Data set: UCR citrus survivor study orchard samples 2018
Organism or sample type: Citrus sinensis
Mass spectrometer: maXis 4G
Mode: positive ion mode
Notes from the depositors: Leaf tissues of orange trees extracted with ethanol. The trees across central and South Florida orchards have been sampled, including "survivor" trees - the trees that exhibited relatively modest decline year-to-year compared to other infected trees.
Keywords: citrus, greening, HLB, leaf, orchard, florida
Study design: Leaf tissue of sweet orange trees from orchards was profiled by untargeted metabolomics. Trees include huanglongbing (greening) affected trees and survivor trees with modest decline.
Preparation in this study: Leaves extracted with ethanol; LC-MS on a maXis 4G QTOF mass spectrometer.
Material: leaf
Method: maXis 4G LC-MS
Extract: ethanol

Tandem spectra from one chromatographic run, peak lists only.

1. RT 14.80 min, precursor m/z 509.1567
large, >33%:
251.069 / 281.078
medium, 8-33%:
243.065 / 252.072 / 269.080 / 282.081 / 299.088
small, <8%:
191.033 / 212.913 / 213.051 / 228.080 / 232.926 / 244.070 / 250.935 / 251.017 / 253.083 / 259.089 / 265.061 / 265.088 / 267.092 / 272.263 / 278.073 / 283.115 / 300.092 / 329.001 / 369.112 / 377.697 / 384.404 / 385.124 / 401.109 / 412.122 / 434.981 / 438.931 / 467.001 / 481.369 / 498.314

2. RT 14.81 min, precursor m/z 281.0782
large, >33%:
281.078
medium, 8-33%:
121.103 / 231.899 / 241.880 / 270.094
small, <8%:
79.052 / 84.080 / 114.064 / 137.980 / 146.112 / 151.036 / 159.036 / 171.103 / 216.044 / 219.019 / 224.888 / 229.087 / 237.871 / 239.865 / 241.019 / 242.909 / 244.066 / 244.841 / 246.957 / 252.067 / 257.087 / 257.874 / 257.916 / 259.023 / 259.873 / 259.890 / 260.897 / 263.791 / 267.085

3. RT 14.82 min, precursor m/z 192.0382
large, >33%:
88.969 / 98.974 / 104.949 / 120.945 / 121.968 / 123.962 / 128.954 / 131.973 / 138.020 / 141.020 / 141.968 / 142.078 / 146.977 / 149.937 / 150.992 / 151.946 / 157.022 / 159.033 / 161.038 / 164.984 / 166.079 / 167.951 / 168.043 / 169.023 / 169.942 / 170.044 / 172.028 / 172.083 / 173.077 / 177.050 / 178.039 / 180.039 / 182.045 / 185.062 / 190.065

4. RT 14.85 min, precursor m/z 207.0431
large, >33%:
84.958 / 125.985 / 143.995
medium, 8-33%:
85.956 / 113.963 / 143.022 / 162.004 / 166.017 / 172.038 / 176.029 / 180.060 / 182.014 / 185.020 / 195.043 / 198.037 / 199.044 / 200.045 / 201.049
small, <8%:
98.961 / 102.973 / 140.962 / 141.955 / 142.984 / 150.087 / 165.024 / 167.008 / 179.122 / 189.169 / 192.051 / 202.922 / 205.046 / 207.039

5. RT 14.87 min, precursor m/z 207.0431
large, >33%:
84.959 / 125.983 / 143.998 / 207.044
medium, 8-33%:
128.955 / 130.999 / 137.017 / 141.982 / 144.028 / 146.055 / 146.959 / 147.057 / 149.046 / 156.947 / 162.014 / 162.042 / 164.152 / 164.949 / 165.109 / 169.976 / 172.978 / 173.058 / 180.896 / 182.074 / 184.954 / 187.033 / 187.082 / 191.079 / 192.032 / 200.048 / 201.095 / 205.044

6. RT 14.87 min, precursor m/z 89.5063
large, >33%:
87.003
medium, 8-33%:
77.998
small, <8%:
82.996 / 86.006 / 88.004

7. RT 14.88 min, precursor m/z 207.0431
large, >33%:
84.959 / 125.986 / 128.953 / 143.993
medium, 8-33%:
102.969 / 105.033 / 116.964 / 119.966 / 121.099 / 135.976 / 141.987 / 144.908 / 146.962 / 157.032 / 158.032 / 159.932 / 162.008 / 165.121 / 166.070 / 171.025 / 172.054 / 184.967 / 185.948 / 188.955 / 189.049 / 193.988 / 196.037 / 197.055 / 200.047 / 207.045

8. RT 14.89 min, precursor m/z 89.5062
large, >33%:
87.003
medium, 8-33%:
77.998
small, <8%:
82.996

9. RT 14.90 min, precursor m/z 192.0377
large, >33%:
123.961 / 128.951 / 144.963 / 146.965 / 157.063 / 160.014 / 164.986 / 170.973 / 172.025 / 185.057 / 192.037
medium, 8-33%:
113.991 / 116.057 / 116.966 / 118.077 / 127.052 / 128.026 / 128.918 / 129.977 / 131.046 / 139.978 / 142.007 / 144.044 / 149.940 / 151.937 / 156.010 / 162.895 / 168.918 / 173.061 / 178.047 / 182.965 / 183.071

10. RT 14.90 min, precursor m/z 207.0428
large, >33%:
84.959 / 125.987 / 128.950 / 143.997 / 164.984 / 187.030 / 200.045
medium, 8-33%:
83.088 / 97.069 / 100.957 / 117.069 / 124.998 / 126.940 / 133.069 / 135.113 / 146.971 / 149.027 / 156.078 / 162.007 / 165.981 / 167.031 / 171.045 / 177.051 / 177.945 / 180.886 / 188.125 / 198.035 / 205.040

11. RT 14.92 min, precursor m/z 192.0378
large, >33%:
128.950 / 146.960
medium, 8-33%:
84.960 / 96.961 / 103.947 / 104.949 / 133.938 / 135.041 / 136.045 / 139.983 / 141.971 / 144.959 / 146.026 / 148.991 / 150.925 / 151.950 / 152.961 / 157.046 / 160.015 / 164.987 / 168.038 / 168.941 / 170.043 / 170.975 / 171.080 / 172.015 / 172.992 / 181.030 / 185.057 / 187.107 / 189.052 / 190.044 / 192.036

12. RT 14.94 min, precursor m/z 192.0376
large, >33%:
128.949 / 135.042 / 139.986 / 146.960 / 164.989 / 172.025 / 189.052
medium, 8-33%:
97.992 / 105.960 / 110.952 / 116.962 / 123.966 / 131.047 / 133.955 / 134.060 / 145.985 / 146.993 / 149.984 / 150.940 / 152.960 / 156.001 / 160.044 / 168.028 / 169.102 / 169.962 / 173.060 / 173.091 / 176.043 / 181.025 / 185.060 / 187.039 / 190.055

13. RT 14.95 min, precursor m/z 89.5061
large, >33%:
87.003
medium, 8-33%:
77.998
small, <8%:
82.995

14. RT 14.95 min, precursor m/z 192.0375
large, >33%:
185.052 / 192.038
medium, 8-33%:
121.969 / 128.061 / 128.950 / 135.042 / 144.961 / 144.981 / 146.961 / 146.993 / 149.938 / 155.084 / 161.034 / 164.983 / 167.035 / 167.966 / 172.024 / 175.037 / 176.043 / 181.030 / 188.051 / 190.038 / 190.085
small, <8%:
125.965 / 160.017 / 171.050 / 176.072 / 186.956

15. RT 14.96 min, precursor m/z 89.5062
large, >33%:
77.998 / 87.003
medium, 8-33%:
76.999 / 81.937 / 86.007
small, <8%:
79.019 / 82.000 / 82.995 / 86.053 / 88.004

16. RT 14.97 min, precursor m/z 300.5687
large, >33%:
175.037 / 176.042 / 213.055 / 231.099
medium, 8-33%:
122.953 / 179.881 / 182.068 / 185.060 / 190.878 / 201.866 / 206.874 / 208.853 / 209.891 / 214.058 / 215.031 / 228.082 / 236.033 / 243.058 / 245.028 / 254.885 / 257.046 / 258.086 / 259.102 / 260.030 / 269.139 / 272.002 / 275.056 / 277.085 / 279.901 / 280.052 / 280.869 / 281.070 / 288.070 / 289.061 / 290.076 / 296.080

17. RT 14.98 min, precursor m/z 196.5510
large, >33%:
128.950 / 154.967 / 161.036 / 170.043 / 173.045 / 187.033 / 193.058
medium, 8-33%:
100.993 / 115.960 / 119.955 / 140.054 / 143.024 / 146.961 / 152.040 / 156.961 / 158.961 / 170.010 / 172.979 / 175.021 / 175.047 / 176.010 / 176.972 / 179.047 / 181.134 / 182.003 / 182.051 / 183.080 / 184.055 / 185.057 / 187.063

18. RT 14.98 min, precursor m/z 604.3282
large, >33%:
345.242 / 349.140
medium, 8-33%:
213.054 / 243.171 / 281.079
small, <8%:
81.032 / 125.058 / 228.081 / 229.086 / 243.063 / 244.181 / 259.091 / 299.091 / 327.153 / 343.221 / 346.244 / 350.140 / 351.138 / 374.015 / 377.034 / 491.139

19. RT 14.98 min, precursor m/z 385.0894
large, >33%:
185.058 / 213.054 / 385.095
medium, 8-33%:
82.910 / 84.931 / 84.959 / 127.050 / 200.047 / 219.965 / 228.077 / 229.040 / 229.083 / 231.090 / 244.992 / 259.100 / 263.006 / 274.999 / 280.054 / 286.958 / 289.096 / 300.360 / 314.141 / 317.006 / 337.857 / 343.043 / 344.064 / 345.255 / 346.017 / 359.860 / 360.255 / 361.052 / 362.098 / 371.108 / 372.124 / 379.072 / 380.107

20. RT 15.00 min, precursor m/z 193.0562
large, >33%:
128.952 / 146.959 / 154.966 / 161.035 / 172.024 / 181.025 / 182.051 / 183.032 / 184.051 / 185.061 / 193.060
medium, 8-33%:
105.952 / 113.962 / 128.060 / 138.962 / 140.951 / 143.023 / 149.973 / 150.014 / 152.034 / 155.082 / 157.042 / 168.949 / 173.044 / 175.905 / 177.087 / 178.908 / 183.080 / 191.101
